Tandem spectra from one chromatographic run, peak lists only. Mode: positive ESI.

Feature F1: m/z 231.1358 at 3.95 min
ProductMz | 107.0459 | 121.0655 | 109.0660 | 135.0752 | 105.0642 | 101.9756 | 136.0809 | 186.0715 | 122.0668 | 170.0337 | 121.0375 | 95.0492 | 196.0873 | 108.0800 | 109.0925 | 121.0166 | 146.9967 | 188.9326
norm. int. | 999 | 811 | 441 | 364 | 253 | 235 | 235 | 235 | 212 | 212 | 206 | 200 | 200 | 188 | 188 | 188 | 188 | 188

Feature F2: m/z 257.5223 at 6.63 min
ProductMz | 121.0584 | 109.1057 | 149.9760 | 152.0285 | 157.0018 | 103.0494 | 164.1071 | 135.0825 | 129.0760 | 132.9577 | 120.0891 | 133.0969 | 122.0667 | 142.9819 | 151.9345 | 176.9765 | 96.0797 | 137.0159
norm. int. | 999 | 500 | 394 | 350 | 342 | 307 | 307 | 298 | 280 | 280 | 272 | 263 | 254 | 254 | 237 | 237 | 228 | 219

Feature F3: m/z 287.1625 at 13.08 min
ProductMz | 102.1230 | 170.1245 | 103.9344 | 174.9797 | 189.1505 | 123.0721 | 106.0689 | 165.0357 | 242.1534 | 105.0640 | 185.9586 | 95.0800 | 171.1117 | 178.9503 | 95.0738 | 209.1297 | 135.1192 | 214.1371
norm. int. | 999 | 412 | 286 | 280 | 230 | 224 | 203 | 203 | 196 | 189 | 189 | 182 | 175 | 168 | 161 | 154 | 147 | 126

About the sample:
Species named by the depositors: Fungi
MS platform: micrOTOF
Preparation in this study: Crude extracts of fungal pure cultures analysed by UPLC-HR-ESI-MS/MS on a micrOTOF instrument.
Method: UPLC-HR-ESI-MS/MS micrOTOF
Setting: root endosphere of plants, Europe
Material: crude extract of pure culture
Title: Metabolomics-based chemotaxonomy of root endophytic fungi - UPLC-HR-ESI-MS/MS dataset
